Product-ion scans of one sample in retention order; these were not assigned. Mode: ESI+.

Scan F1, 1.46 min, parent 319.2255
154.148 / 9
162.973 / 100
163.980 / 7
164.983 / 6
180.986 / 20
181.957 / 7
182.973 / 5
195.016 / 5
198.997 / 6
240.988 / 37
241.997 / 6
244.985 / 9
259.001 / 5
275.201 / 6
277.898 / 5
282.904 / 6
286.043 / 9
292.971 / 5

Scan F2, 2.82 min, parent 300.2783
140.142 / 13
159.078 / 4
171.134 / 5
186.131 / 4
191.062 / 5
204.069 / 4
223.010 / 4
224.099 / 6
227.194 / 6
236.063 / 5
239.232 / 6
240.989 / 4
247.074 / 4
255.053 / 6
255.254 / 5
257.051 / 5
257.970 / 5
258.108 / 6
263.007 / 5
263.731 / 9
281.150 / 4
300.278 / 100

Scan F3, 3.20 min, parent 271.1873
96.053 / 6
96.956 / 7
116.015 / 8
133.057 / 8
140.956 / 8
152.942 / 7
156.993 / 7
170.169 / 6
176.995 / 6
181.119 / 6
193.123 / 11
203.101 / 8
210.996 / 7
212.038 / 6
215.086 / 10
229.121 / 7
238.183 / 8
244.279 / 6
251.726 / 7
266.950 / 8
269.211 / 6
271.186 / 100

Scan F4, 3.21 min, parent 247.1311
111.080 / 6
147.873 / 5
161.100 / 8
165.123 / 8
182.037 / 5
183.086 / 6
185.787 / 6
192.037 / 6
199.021 / 6
203.105 / 28
204.108 / 39
205.111 / 8
206.058 / 8
217.000 / 5
222.125 / 8
222.936 / 5
223.087 / 6
236.255 / 5
239.112 / 5
245.118 / 15
245.155 / 6
247.132 / 100

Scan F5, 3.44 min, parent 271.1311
88.003 / 5
109.071 / 5
122.060 / 6
145.887 / 5
157.101 / 5
167.078 / 5
187.064 / 5
188.963 / 5
189.094 / 6
192.076 / 5
195.097 / 5
218.042 / 5
227.794 / 5
231.080 / 5
238.113 / 6
238.983 / 6
242.940 / 6
252.722 / 5
261.099 / 5
269.169 / 7
269.209 / 7
271.131 / 100

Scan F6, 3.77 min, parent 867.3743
195.943 / 8
198.055 / 8
313.145 / 8
323.049 / 9
423.757 / 7
433.693 / 8
435.232 / 8
437.192 / 14
439.198 / 7
453.168 / 100
453.233 / 7
454.167 / 18
455.170 / 22
499.206 / 7
532.771 / 7
580.771 / 8
733.790 / 7
744.314 / 9
770.733 / 7
782.470 / 8
791.761 / 7
822.275 / 8

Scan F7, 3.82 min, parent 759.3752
210.962 / 7
225.075 / 5
263.123 / 5
271.073 / 5
331.992 / 4
343.887 / 5
385.243 / 5
400.960 / 5
401.024 / 4
437.192 / 100
437.760 / 5
438.197 / 43
439.201 / 15
459.230 / 5
522.007 / 5
587.316 / 4
605.667 / 4
608.486 / 5
626.444 / 6
638.281 / 5
678.001 / 5
680.154 / 5

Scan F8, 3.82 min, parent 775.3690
124.994 / 5
158.962 / 7
253.226 / 5
303.115 / 7
313.184 / 5
319.382 / 8
331.144 / 5
333.692 / 7
338.878 / 5
345.180 / 5
350.231 / 6
360.224 / 9
437.193 / 100
438.195 / 23
439.194 / 5
440.208 / 5
453.174 / 11
469.067 / 6
523.158 / 5
527.126 / 6
574.132 / 5
655.064 / 5

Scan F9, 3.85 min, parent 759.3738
164.830 / 5
323.195 / 5
437.194 / 100
438.200 / 29
439.198 / 12
755.394 / 5

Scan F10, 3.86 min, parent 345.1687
112.022 / 6
115.080 / 6
150.103 / 6
188.075 / 8
191.103 / 6
213.946 / 6
219.012 / 7
231.127 / 6
235.109 / 6
241.086 / 6
248.124 / 7
251.925 / 6
264.782 / 6
265.015 / 6
283.235 / 8
287.138 / 6
293.082 / 7
308.044 / 7
315.187 / 6
343.164 / 6
343.224 / 14
345.166 / 100

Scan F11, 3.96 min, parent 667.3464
153.095 / 5
263.136 / 5
288.884 / 5
343.219 / 5
345.168 / 100
346.172 / 18
397.893 / 5
420.489 / 4
437.195 / 14
485.261 / 5
540.257 / 4
550.230 / 5
576.117 / 5
583.363 / 5
589.760 / 5
596.745 / 5
623.085 / 4

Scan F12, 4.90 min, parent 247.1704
56.958 / 7
123.119 / 7
133.059 / 7
135.056 / 7
136.056 / 7
137.964 / 7
155.081 / 7
161.173 / 7
163.109 / 7
177.090 / 7
187.988 / 8
197.118 / 8
199.070 / 7
200.945 / 7
204.111 / 8
204.965 / 7
218.159 / 7
223.968 / 7
228.073 / 9
229.093 / 7
240.959 / 7
247.168 / 100

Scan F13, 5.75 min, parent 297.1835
93.076 / 5
123.118 / 4
148.976 / 5
171.074 / 4
173.129 / 4
175.141 / 4
185.101 / 5
197.974 / 5
203.143 / 4
207.105 / 4
214.917 / 4
231.138 / 5
232.925 / 4
244.046 / 4
252.903 / 5
255.260 / 5
258.270 / 5
262.916 / 5
265.120 / 6
278.904 / 5
281.053 / 5
297.180 / 100

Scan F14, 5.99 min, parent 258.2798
109.003 / 5
125.096 / 5
133.096 / 6
149.134 / 5
158.977 / 5
178.978 / 6
180.109 / 5
180.982 / 6
195.999 / 5
201.018 / 5
202.041 / 5
214.940 / 5
216.912 / 6
218.156 / 5
219.100 / 8
226.088 / 6
228.218 / 6
244.932 / 5
246.143 / 5
256.257 / 8
256.300 / 28
258.278 / 100

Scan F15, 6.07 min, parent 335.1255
127.016 / 6
127.159 / 6
162.939 / 5
173.926 / 6
195.131 / 6
202.951 / 8
210.043 / 7
220.932 / 8
226.133 / 6
235.131 / 6
258.279 / 6
277.318 / 6
279.064 / 6
290.867 / 6
291.941 / 6
294.934 / 7
315.188 / 6
323.897 / 6
333.164 / 6
333.201 / 8
333.288 / 6
335.126 / 100

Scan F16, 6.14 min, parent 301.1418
114.937 / 8
135.085 / 13
145.098 / 9
148.088 / 9
173.150 / 10
185.906 / 10
196.088 / 10
205.125 / 9
211.980 / 11
218.077 / 12
229.118 / 9
230.950 / 8
235.140 / 11
240.009 / 10
246.262 / 12
257.184 / 9
258.284 / 19
258.917 / 9
293.067 / 9
298.280 / 8
299.199 / 82
301.142 / 100

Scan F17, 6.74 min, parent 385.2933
100.075 / 6
114.929 / 7
149.098 / 6
221.050 / 6
239.087 / 7
252.115 / 5
270.318 / 17
271.197 / 6
286.019 / 5
295.200 / 5
307.217 / 5
322.859 / 6
323.202 / 6
338.951 / 7
339.006 / 7
348.735 / 5
379.126 / 6
380.954 / 7
382.194 / 6
383.245 / 11
383.352 / 6
385.292 / 100

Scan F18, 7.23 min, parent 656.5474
158.965 / 8
177.045 / 12
223.138 / 9
226.962 / 11
235.128 / 8
236.150 / 22
237.155 / 9
261.045 / 9
293.129 / 12
314.344 / 9
337.110 / 9
357.231 / 10
390.901 / 8
445.322 / 9
446.345 / 17
447.352 / 15
448.334 / 8
504.834 / 9
561.781 / 10
578.811 / 8
616.832 / 8
656.545 / 100

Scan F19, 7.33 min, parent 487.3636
157.063 / 7
158.965 / 7
165.052 / 7
193.123 / 7
197.026 / 8
221.115 / 9
223.105 / 7
230.125 / 7
283.132 / 7
293.142 / 8
322.058 / 7
352.387 / 8
377.353 / 7
377.957 / 9
381.028 / 10
418.882 / 12
434.302 / 8
445.267 / 7
448.835 / 8
475.502 / 8
485.217 / 8
487.362 / 100

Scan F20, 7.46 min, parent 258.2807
51.036 / 9
91.052 / 9
105.075 / 9
119.088 / 22
123.120 / 12
133.101 / 16
135.081 / 15
137.096 / 13
145.101 / 10
149.094 / 11
159.118 / 13
160.908 / 9
171.090 / 9
175.149 / 15
189.162 / 17
190.129 / 15
193.120 / 13
203.146 / 14
236.951 / 9
241.199 / 14
256.262 / 15
258.279 / 100

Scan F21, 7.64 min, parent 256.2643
97.070 / 7
103.052 / 5
109.063 / 4
111.950 / 6
119.085 / 10
133.105 / 6
143.081 / 5
146.966 / 5
147.121 / 4
158.155 / 6
159.120 / 4
171.117 / 12
183.906 / 6
186.840 / 5
186.985 / 5
189.126 / 5
201.165 / 6
220.949 / 6
224.063 / 6
233.029 / 4
241.192 / 9
256.262 / 100

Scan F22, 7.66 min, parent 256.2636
102.090 / 5
105.066 / 6
107.089 / 7
119.085 / 6
122.056 / 5
130.123 / 5
146.109 / 5
149.093 / 6
163.107 / 5
171.118 / 6
175.149 / 10
177.164 / 5
198.922 / 6
203.138 / 7
211.147 / 6
213.167 / 6
213.891 / 5
213.926 / 10
216.950 / 8
236.960 / 6
250.941 / 6
256.264 / 100

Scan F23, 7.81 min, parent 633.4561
158.963 / 8
226.950 / 24
268.963 / 9
286.232 / 8
291.679 / 8
307.043 / 9
309.178 / 9
362.922 / 12
373.786 / 8
430.913 / 14
455.395 / 8
499.130 / 9
508.431 / 11
517.754 / 11
535.784 / 9
548.323 / 9
552.764 / 9
569.040 / 8
575.282 / 10
610.742 / 8
612.381 / 8
633.451 / 100

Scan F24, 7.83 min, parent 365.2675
100.077 / 6
158.965 / 7
173.100 / 8
235.137 / 6
258.197 / 6
263.129 / 9
275.171 / 8
286.319 / 6
288.161 / 7
288.191 / 6
288.921 / 6
296.179 / 6
303.194 / 7
309.184 / 10
316.956 / 8
320.895 / 13
325.202 / 7
347.745 / 10
353.172 / 7
356.745 / 7
361.797 / 6
365.266 / 100

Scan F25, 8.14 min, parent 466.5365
113.922 / 10
147.041 / 7
147.118 / 7
153.042 / 12
161.095 / 8
222.113 / 7
233.869 / 7
238.903 / 7
273.105 / 7
310.933 / 7
326.862 / 7
341.789 / 7
353.272 / 14
391.837 / 7
403.098 / 8
420.281 / 7
431.709 / 8
451.254 / 7
463.222 / 7
464.297 / 7
464.456 / 8
466.533 / 100

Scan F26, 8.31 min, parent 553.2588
113.074 / 7
151.115 / 4
185.012 / 5
192.968 / 6
216.930 / 7
223.171 / 6
283.260 / 5
285.105 / 4
289.938 / 5
323.203 / 6
348.141 / 4
353.154 / 4
362.912 / 4
418.990 / 4
435.416 / 4
455.698 / 5
489.841 / 5
533.213 / 4
550.395 / 4
550.796 / 5
551.318 / 6
553.256 / 100

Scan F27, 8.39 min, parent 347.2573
100.012 / 9
191.038 / 9
205.177 / 8
217.117 / 7
220.932 / 7
237.076 / 7
237.144 / 7
239.073 / 10
245.055 / 7
256.148 / 13
262.952 / 7
271.126 / 8
282.901 / 7
300.912 / 7
303.157 / 8
304.239 / 7
307.204 / 11
308.199 / 11
310.902 / 11
325.217 / 8
343.098 / 6
347.254 / 100

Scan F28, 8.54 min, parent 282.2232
107.100 / 6
119.084 / 7
126.017 / 6
131.092 / 6
134.093 / 11
149.025 / 7
156.888 / 6
175.145 / 12
177.163 / 8
187.148 / 8
197.045 / 8
199.141 / 6
209.893 / 6
210.124 / 8
213.163 / 7
226.894 / 6
242.197 / 7
242.249 / 6
265.249 / 8
273.046 / 6
280.126 / 7
282.221 / 100

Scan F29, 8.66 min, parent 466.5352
158.125 / 5
158.967 / 6
195.117 / 5
242.278 / 5
262.918 / 7
265.956 / 4
289.169 / 4
301.167 / 5
307.102 / 5
322.212 / 5
340.128 / 5
351.203 / 5
371.335 / 5
386.001 / 5
396.861 / 5
401.219 / 4
401.789 / 5
408.206 / 6
430.263 / 6
442.248 / 5
448.266 / 5
466.533 / 100

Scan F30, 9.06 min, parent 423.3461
145.105 / 4
177.159 / 6
187.105 / 5
205.194 / 5
216.913 / 8
217.079 / 5
264.180 / 4
267.819 / 4
288.919 / 14
302.931 / 5
331.202 / 5
339.241 / 5
360.791 / 7
369.665 / 6
375.246 / 5
376.045 / 4
380.690 / 5
383.367 / 5
385.177 / 5
395.068 / 6
421.339 / 5
423.347 / 100

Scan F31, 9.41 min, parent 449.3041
159.128 / 7
166.131 / 8
225.084 / 7
226.942 / 7
271.207 / 8
313.297 / 8
314.849 / 8
318.994 / 7
334.849 / 10
335.126 / 7
337.178 / 11
349.367 / 7
387.078 / 7
389.023 / 9
392.231 / 40
393.237 / 56
394.237 / 20
434.336 / 7
446.282 / 14
447.278 / 20
447.761 / 7
449.302 / 100

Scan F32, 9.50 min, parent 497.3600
165.088 / 8
177.088 / 7
205.103 / 7
226.952 / 46
229.118 / 7
270.313 / 10
270.340 / 7
294.947 / 7
329.211 / 18
345.227 / 8
355.259 / 8
362.922 / 9
377.269 / 7
397.276 / 9
447.334 / 8
457.462 / 9
465.324 / 9
480.345 / 12
485.389 / 8
494.569 / 100
495.569 / 54
497.366 / 30

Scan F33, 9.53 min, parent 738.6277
152.117 / 7
178.072 / 7
226.950 / 11
236.148 / 7
288.928 / 10
311.270 / 7
410.348 / 9
419.262 / 7
433.850 / 7
439.356 / 8
456.367 / 9
459.204 / 7
482.375 / 11
495.827 / 7
500.397 / 14
606.318 / 8
633.002 / 8
671.275 / 8
734.221 / 8
735.454 / 10
735.494 / 9
738.624 / 100

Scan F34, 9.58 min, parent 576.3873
172.078 / 7
193.150 / 7
226.952 / 13
263.125 / 9
290.856 / 9
298.159 / 9
303.166 / 7
309.695 / 12
362.930 / 9
444.859 / 7
447.895 / 8
449.320 / 9
521.365 / 8
533.229 / 8
540.867 / 10
565.906 / 8
573.335 / 9
573.395 / 9
573.449 / 8
574.401 / 10
574.861 / 7
576.385 / 100

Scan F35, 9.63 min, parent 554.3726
107.054 / 6
158.962 / 8
166.095 / 7
184.219 / 6
226.958 / 7
268.171 / 8
268.866 / 7
296.115 / 6
367.197 / 6
373.194 / 7
417.740 / 6
420.872 / 6
428.223 / 6
510.835 / 7
512.902 / 6
515.448 / 6
537.763 / 7
543.371 / 6
543.870 / 8
551.900 / 7
552.372 / 6
554.372 / 100

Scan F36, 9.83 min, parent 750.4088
209.130 / 4
226.909 / 6
238.906 / 6
305.072 / 5
320.865 / 7
330.243 / 4
360.885 / 4
456.832 / 5
601.213 / 5
612.889 / 5
620.297 / 5
674.730 / 6
686.723 / 5
693.135 / 5
693.352 / 7
694.348 / 6
695.349 / 7
709.380 / 100
710.383 / 49
711.377 / 75
712.380 / 31
746.868 / 5

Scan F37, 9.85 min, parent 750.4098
226.950 / 4
709.381 / 100
710.383 / 47
711.378 / 53
712.386 / 16

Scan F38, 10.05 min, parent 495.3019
138.919 / 1
151.151 / 1
158.969 / 2
226.951 / 7
288.923 / 3
301.156 / 1
301.675 / 1
306.064 / 1
348.872 / 1
350.339 / 1
362.921 / 2
363.787 / 1
405.749 / 1
411.463 / 1
413.835 / 1
451.795 / 2
463.278 / 1
492.548 / 2
493.000 / 1
493.220 / 1
493.556 / 1
495.300 / 100

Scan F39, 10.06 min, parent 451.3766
97.038 / 6
133.098 / 5
166.079 / 7
188.909 / 7
226.931 / 7
226.960 / 6
243.947 / 6
271.007 / 6
282.198 / 6
288.134 / 7
316.900 / 5
330.872 / 7
371.147 / 6
413.267 / 10
414.292 / 7
424.019 / 7
432.115 / 8
435.377 / 6
449.371 / 6
451.374 / 100

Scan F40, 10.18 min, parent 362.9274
90.978 / 6
101.011 / 7
149.023 / 6
158.964 / 34
189.120 / 6
226.855 / 6
226.951 / 100
227.951 / 9
257.188 / 6
293.149 / 6
293.211 / 6
296.886 / 8
314.845 / 6
317.230 / 7
320.871 / 7
330.254 / 8
339.223 / 7
344.777 / 8
360.241 / 7
360.313 / 10
361.239 / 27
361.331 / 10

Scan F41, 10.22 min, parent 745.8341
158.967 / 6
207.131 / 5
226.951 / 5
254.882 / 6
292.107 / 5
317.052 / 6
320.855 / 5
362.924 / 5
445.275 / 5
461.733 / 5
469.834 / 5
472.911 / 12
474.926 / 6
575.917 / 5
614.718 / 5
693.351 / 11
694.372 / 5
700.527 / 5
703.876 / 5
708.520 / 6
709.378 / 100
710.384 / 27

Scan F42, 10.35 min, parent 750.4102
226.949 / 8
709.379 / 100
710.383 / 40
711.379 / 47
712.379 / 22
713.386 / 5

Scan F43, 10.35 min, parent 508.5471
213.255 / 7
216.909 / 8
226.962 / 7
238.906 / 7
256.273 / 9
262.913 / 8
284.288 / 16
287.314 / 7
294.832 / 7
303.895 / 8
308.888 / 7
354.378 / 8
365.243 / 7
371.174 / 7
372.879 / 7
425.197 / 7
445.742 / 9
453.787 / 8
469.783 / 7
470.275 / 7
474.800 / 7
508.543 / 100

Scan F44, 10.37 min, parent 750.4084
226.952 / 5
693.349 / 5
709.379 / 100
710.381 / 48
711.381 / 57
712.380 / 19
713.391 / 6

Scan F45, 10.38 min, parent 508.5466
166.968 / 6
176.998 / 8
207.134 / 6
226.891 / 7
226.958 / 9
237.877 / 6
238.255 / 8
243.947 / 9
256.261 / 22
256.307 / 6
284.329 / 6
285.311 / 7
285.337 / 6
298.352 / 6
308.882 / 6
340.364 / 6
358.266 / 7
382.841 / 6
420.849 / 6
430.941 / 6
439.159 / 7
508.548 / 100

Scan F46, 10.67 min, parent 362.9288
106.064 / 5
119.086 / 8
158.965 / 70
159.966 / 5
184.892 / 6
226.950 / 100
251.862 / 6
252.883 / 5
263.155 / 6
287.094 / 7
291.210 / 6
303.122 / 6
309.966 / 5
317.205 / 6
318.845 / 5
328.213 / 6
360.231 / 6
360.332 / 7
361.080 / 6
361.196 / 8
361.233 / 13
361.314 / 5

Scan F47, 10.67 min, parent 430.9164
90.978 / 7
158.965 / 29
183.081 / 7
184.893 / 8
226.951 / 100
227.983 / 7
250.081 / 6
252.880 / 15
294.930 / 6
311.292 / 12
320.854 / 5
340.363 / 7
362.953 / 8
391.810 / 6
392.484 / 7
428.304 / 6
428.404 / 9
429.149 / 7
429.302 / 7

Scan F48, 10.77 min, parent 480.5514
123.041 / 6
182.188 / 7
242.935 / 7
256.259 / 6
256.295 / 6
259.257 / 6
306.315 / 6
347.179 / 6
352.828 / 7
356.896 / 10
385.302 / 6
408.206 / 8
410.998 / 7
441.302 / 5
473.998 / 6
475.846 / 6
476.020 / 6
477.432 / 6
478.537 / 6
480.548 / 100

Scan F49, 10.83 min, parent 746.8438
158.966 / 14
169.133 / 10
226.954 / 12
242.935 / 8
320.867 / 10
379.712 / 10
435.307 / 8
442.851 / 8
467.934 / 8
472.913 / 8
494.556 / 12
639.096 / 9
693.359 / 10
702.863 / 12
709.257 / 8
709.380 / 100
710.376 / 25
710.382 / 26
711.392 / 20
713.392 / 9
744.831 / 26
746.843 / 48

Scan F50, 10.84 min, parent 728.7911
159.965 / 9
172.099 / 9
175.956 / 9
226.947 / 24
252.879 / 12
256.868 / 11
269.032 / 14
270.866 / 9
273.098 / 9
275.151 / 12
320.866 / 9
352.847 / 9
362.928 / 10
388.845 / 10
420.857 / 9
430.906 / 9
513.402 / 9
524.837 / 15
592.816 / 11
685.434 / 100
686.436 / 20
728.790 / 16

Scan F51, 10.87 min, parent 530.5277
153.869 / 8
158.967 / 8
226.948 / 32
227.961 / 9
247.131 / 8
273.170 / 7
277.030 / 8
294.937 / 6
319.129 / 7
354.377 / 9
392.934 / 7
398.906 / 7
430.895 / 8
493.034 / 7
506.798 / 8
515.564 / 9
526.833 / 7
527.846 / 6
528.412 / 11
528.544 / 10
528.607 / 7
530.526 / 100

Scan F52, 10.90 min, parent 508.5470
48.015 / 5
114.098 / 4
159.905 / 4
162.937 / 4
226.952 / 11
242.944 / 4
256.261 / 7
257.267 / 4
284.297 / 6
306.889 / 7
310.804 / 4
328.754 / 5
382.833 / 4
428.140 / 4
430.924 / 4
441.144 / 4
441.285 / 5
447.934 / 5
453.787 / 4
505.319 / 4
506.550 / 8
508.547 / 100

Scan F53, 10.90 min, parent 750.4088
147.119 / 9
158.961 / 8
226.948 / 12
227.952 / 10
256.228 / 8
294.931 / 8
423.147 / 8
430.920 / 9
546.744 / 8
616.323 / 8
660.807 / 8
683.782 / 9
694.362 / 9
694.818 / 8
695.337 / 13
701.512 / 8
709.375 / 100
710.384 / 48
711.382 / 58
712.383 / 14
746.850 / 17
748.524 / 9

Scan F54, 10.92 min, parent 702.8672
145.103 / 8
158.964 / 33
184.790 / 8
226.952 / 48
294.938 / 13
351.815 / 7
362.928 / 23
392.832 / 7
403.819 / 8
404.899 / 10
430.915 / 100
431.918 / 8
432.912 / 9
494.561 / 10
496.940 / 8
498.901 / 24
566.886 / 27
574.495 / 9
627.805 / 7
634.867 / 10
699.558 / 10
700.479 / 10

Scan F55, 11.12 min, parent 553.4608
107.081 / 8
224.976 / 9
233.151 / 7
264.270 / 7
324.323 / 8
441.211 / 11
455.165 / 9
488.963 / 11
497.277 / 100
498.286 / 62
499.288 / 14
508.531 / 8
515.252 / 7
515.302 / 7
529.554 / 7
534.520 / 8
538.311 / 9
550.574 / 8
550.615 / 14
551.372 / 8
551.622 / 12
553.457 / 26

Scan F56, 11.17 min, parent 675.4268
146.116 / 7
158.964 / 7
178.896 / 7
193.087 / 9
194.128 / 9
200.947 / 16
229.124 / 7
263.127 / 7
272.027 / 7
319.300 / 10
331.231 / 7
337.842 / 7
374.895 / 7
404.840 / 7
587.539 / 7
591.178 / 8
606.534 / 11
627.538 / 11
628.553 / 10
640.949 / 7
673.538 / 12
675.426 / 100

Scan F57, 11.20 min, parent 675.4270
119.088 / 9
146.116 / 9
175.112 / 7
200.954 / 13
214.136 / 9
226.958 / 13
235.145 / 7
242.932 / 9
264.171 / 8
275.165 / 25
276.169 / 9
284.292 / 8
338.922 / 8
404.917 / 8
438.502 / 8
495.593 / 8
587.299 / 8
606.579 / 10
608.502 / 10
668.217 / 8
673.532 / 8
675.423 / 100

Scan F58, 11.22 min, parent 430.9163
127.130 / 9
158.964 / 28
165.090 / 9
166.085 / 6
184.896 / 7
226.952 / 100
227.960 / 5
247.135 / 9
252.878 / 12
281.314 / 6
292.155 / 6
294.937 / 8
296.087 / 5
296.985 / 7
320.881 / 7
340.353 / 6
428.310 / 10
428.359 / 5
429.267 / 7
429.309 / 6

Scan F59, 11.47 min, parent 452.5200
157.073 / 7
184.890 / 9
187.045 / 6
228.266 / 8
259.029 / 8
280.219 / 7
287.027 / 7
318.227 / 7
320.863 / 8
339.112 / 7
361.097 / 7
367.376 / 9
371.162 / 7
386.185 / 7
390.268 / 7
413.273 / 7
414.005 / 8
425.237 / 6
425.816 / 7
434.331 / 7
449.357 / 7
452.520 / 100

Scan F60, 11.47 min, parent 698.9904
219.093 / 17
226.950 / 100
259.127 / 21
262.178 / 10
275.201 / 11
292.965 / 14
299.155 / 13
351.330 / 9
353.179 / 9
362.930 / 35
376.318 / 10
430.911 / 45
453.901 / 10
490.854 / 12
498.904 / 38
566.884 / 23
634.879 / 10
651.457 / 11
651.523 / 9
652.290 / 10
669.966 / 16
698.989 / 25

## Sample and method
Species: Cyanobacteria
Mass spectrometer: maXis
Preparation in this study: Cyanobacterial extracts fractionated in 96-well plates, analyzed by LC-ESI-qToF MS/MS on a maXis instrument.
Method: LC-ESI-qToF MS/MS, maXis
Study: Cyanobacteria
